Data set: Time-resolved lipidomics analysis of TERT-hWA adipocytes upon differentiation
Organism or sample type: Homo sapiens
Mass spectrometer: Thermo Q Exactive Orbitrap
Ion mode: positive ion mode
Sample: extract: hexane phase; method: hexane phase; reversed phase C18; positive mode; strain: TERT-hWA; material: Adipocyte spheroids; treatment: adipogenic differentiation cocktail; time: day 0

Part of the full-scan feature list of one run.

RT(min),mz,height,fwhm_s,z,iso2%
15.50,495.835,3.6e4,19,-,-
15.54,799.508,1.3e5,16,1,-
15.54,806.610,8.1e4,11,-,-
15.54,377.327,5.6e4,115,-,-
15.54,455.314,4.7e4,136,-,-
15.54,350.218,4.7e4,182,-,-
15.54,635.881,4.6e4,46,-,-
15.54,341.195,4.1e4,24,-,-
15.59,783.533,2.1e5,16,1,-
15.64,293.136,4.2e4,62,-,-
15.64,417.378,3.8e4,13,-,-
15.64,384.348,3.4e4,24,-,-
15.68,253.216,4.4e4,97,-,-
15.68,283.176,3.9e4,62,-,-
15.68,488.956,3.7e4,48,-,-
15.72,628.376,7.3e4,16,-,-
15.72,383.169,4.0e4,48,-,-
15.77,420.969,4.3e4,72,-,-
15.81,489.395,1.4e5,16,-,-
15.81,490.401,1.0e5,13,-,-
15.81,506.422,7.2e4,11,-,-
15.81,431.238,3.9e4,88,-,-
15.81,284.186,3.8e4,16,-,-
15.86,289.141,4.3e4,46,-,-
15.90,826.657,1.8e5,14,1,-
15.90,819.555,1.3e5,14,-,-
15.90,781.599,7.3e4,11,-,-
15.90,421.889,4.2e4,145,-,-
15.90,300.114,4.2e4,46,-,-
15.90,563.822,3.8e4,22,-,-
15.90,326.254,3.7e4,38,-,-
15.95,481.332,1.8e5,13,-,-
15.95,789.580,1.4e5,13,1,-
15.95,852.745,6.8e4,11,-,-
15.95,922.607,5.9e4,11,-,-
15.95,845.801,5.4e4,43,-,-
15.99,604.791,4.7e4,112,-,-
15.99,427.847,4.4e4,61,-,-
15.99,448.292,4.3e4,70,-,-
16.04,276.217,4.1e4,35,-,-
16.08,806.610,1.2e5,13,1,-
16.08,761.607,7.2e4,11,-,-
16.22,400.903,4.8e4,21,-,-
16.22,470.247,4.2e4,35,-,-
16.26,834.641,1.7e5,13,1,-
16.26,855.570,9.7e4,13,-,-
16.26,322.223,4.8e4,126,-,-
16.26,624.629,3.8e4,11,-,-
16.31,839.596,1.3e5,13,-,-
16.31,448.351,3.8e4,27,-,-
16.35,658.612,1.5e5,16,1,-
16.35,636.630,1.2e5,16,-,-
16.35,768.651,8.8e4,11,-,-
16.35,300.181,5.4e4,203,-,-
16.39,889.576,9.1e4,11,1,-
16.39,277.178,3.8e4,40,-,-
16.39,672.779,3.6e4,19,-,-
16.44,685.518,1.7e5,19,1,-
16.44,692.620,1.4e5,19,1,-
16.44,884.621,1.1e5,11,-,-
16.44,943.587,8.6e4,11,-,-
16.44,409.272,5.6e4,228,-,-
16.48,545.458,8.0e4,13,-,-
16.48,938.631,7.6e4,11,-,-
16.48,605.514,5.3e4,11,-,-
16.48,305.252,4.8e4,40,-,-
16.48,613.184,4.7e4,99,-,-
16.48,513.372,4.2e4,51,-,-
16.48,601.472,3.8e4,21,-,-
16.53,462.147,6.9e4,166,-,-
16.53,585.478,4.0e4,32,-,-
16.57,647.560,1.6e5,13,1,-
16.57,642.604,6.2e4,13,-,-
16.57,305.246,4.5e4,120,-,-
16.57,429.320,4.5e4,29,-,-
16.62,562.521,4.7e4,35,-,-
16.62,271.227,4.5e4,120,-,-
16.62,309.284,4.4e4,43,-,-
16.66,331.224,7.3e4,574,-,-
16.66,330.170,5.0e4,233,-,-
16.66,277.216,4.5e4,16,-,-
16.66,567.574,3.8e4,29,-,-
16.70,784.646,7.3e4,11,-,-
16.70,355.282,5.3e4,123,-,-
16.75,665.461,5.4e4,32,-,-
16.75,293.136,4.9e4,64,-,-
16.75,541.451,4.8e4,69,-,-
16.75,441.211,3.6e4,21,-,-
16.79,261.131,5.1e4,45,-,-
16.79,255.121,4.7e4,126,-,-
16.84,399.179,6.5e4,432,-,-
16.84,606.788,5.2e4,168,-,-
16.84,427.246,4.6e4,64,-,-
16.88,888.767,4.0e4,19,-,-
16.88,318.228,3.9e4,56,-,-
16.93,921.314,1.5e5,16,1,-
16.93,920.313,1.4e5,13,-,-
16.93,632.635,1.1e5,16,-,-
16.93,845.802,4.5e4,27,-,-
16.93,341.195,4.3e4,37,-,-
16.93,352.234,4.3e4,24,-,-
16.93,480.159,4.2e4,37,-,-
16.93,448.351,3.9e4,19,-,-
16.93,265.105,3.5e4,27,-,-
16.97,688.601,9.6e4,11,-,-
16.97,310.223,5.3e4,314,-,-
16.97,479.394,4.9e4,40,-,-
16.97,258.207,3.8e4,45,-,-
17.01,737.574,2.2e5,13,1,-
17.01,732.618,1.3e5,13,1,-
17.01,327.382,4.8e4,64,-,-
17.01,289.142,3.8e4,45,-,-
17.06,626.213,5.6e4,416,-,-
17.06,300.114,4.4e4,40,-,-
17.10,721.578,9.0e4,11,-,-
17.10,672.779,4.6e4,93,-,-
17.10,326.254,4.3e4,51,-,-
17.15,699.597,9.0e4,13,-,-
17.15,268.176,6.0e4,499,-,-
17.15,375.215,5.4e4,66,-,-
17.19,996.748,2.1e5,11,1,-
17.19,1042.752,1.4e5,13,1,-
17.19,393.289,9.7e4,19,-,-
17.19,946.585,7.8e4,21,-,-
17.19,421.889,5.2e4,135,-,-
17.19,309.284,4.3e4,27,-,-
17.24,930.612,1.5e5,27,-,-
17.24,750.640,1.4e5,16,-,-
17.24,968.716,1.3e5,11,1,-
17.24,909.640,1.1e5,11,1,-
17.24,1030.714,9.4e4,11,1,-
17.24,276.217,4.3e4,64,-,-
17.28,830.809,6.1e4,173,-,-
17.28,274.189,4.6e4,45,-,-
17.33,735.630,2.0e5,13,1,-
17.33,489.877,4.5e4,16,-,-
17.33,320.244,4.1e4,29,-,-
17.37,924.652,1.5e5,27,1,-
17.37,1012.695,9.0e4,11,-,-
17.37,945.581,8.9e4,35,-,-
17.37,757.612,8.0e4,11,-,-
17.37,334.223,4.9e4,109,-,-
17.41,929.607,1.7e5,19,-,-
17.41,538.165,4.8e4,166,-,-
17.41,400.904,4.7e4,90,-,-
17.46,272.223,5.5e4,186,-,-
17.46,283.176,4.2e4,24,-,-
17.50,400.828,6.4e4,445,-,-
17.55,1003.660,2.1e5,16,1,-
17.55,285.169,4.0e4,29,-,-
17.59,987.685,1.0e5,16,1,-
17.64,469.330,9.2e4,574,-,-
17.64,399.250,4.9e4,117,-,-
17.64,381.341,4.6e4,106,-,-
17.68,888.767,4.6e4,48,-,-
17.68,563.823,3.8e4,21,-,-
17.72,885.674,2.0e5,16,1,-
17.72,332.916,7.2e4,561,-,-
17.72,310.201,4.1e4,32,-,-
17.72,432.919,4.0e4,24,-,-
17.77,385.154,6.7e4,427,-,-
17.77,513.372,6.3e4,173,-,-
17.77,368.426,5.0e4,112,-,-
17.77,300.114,4.2e4,58,-,-
17.77,322.296,4.1e4,40,-,-
17.81,1072.741,7.3e4,19,-,-
17.81,571.436,5.5e4,35,-,-
17.81,351.178,4.0e4,50,-,-
17.86,388.255,5.8e4,451,-,-
17.86,283.176,4.3e4,61,-,-
17.86,399.200,4.1e4,24,-,-
17.95,427.246,5.1e4,53,-,-
17.95,309.284,3.9e4,11,-,-
17.99,316.212,4.7e4,90,-,-
18.03,438.349,5.2e4,51,-,-
18.03,279.121,4.6e4,40,-,-
18.03,301.163,3.8e4,29,-,-
18.08,984.744,1.5e5,13,1,-
18.12,1003.659,6.4e4,11,-,-
18.12,341.195,5.0e4,80,-,-
18.12,431.240,4.5e4,29,-,-
18.12,628.194,4.1e4,21,-,-
18.12,300.254,4.0e4,29,-,-
18.17,489.877,5.0e4,27,-,-
18.21,394.302,8.7e4,568,-,-
18.21,335.175,6.3e4,330,-,-
18.21,273.139,4.5e4,40,-,-
18.21,304.212,4.0e4,32,-,-
18.26,276.181,4.5e4,61,-,-
18.26,563.371,4.3e4,24,-,-
18.26,371.102,4.2e4,21,-,-
18.26,432.919,3.9e4,32,-,-
18.34,571.437,6.0e4,103,-,-
18.34,338.232,4.7e4,56,-,-
18.34,300.181,4.7e4,72,-,-
18.34,344.035,4.3e4,50,-,-
18.34,392.229,3.9e4,16,-,-
18.34,267.232,3.7e4,27,-,-
18.39,269.075,6.1e4,349,-,-
18.39,563.823,5.0e4,32,-,-
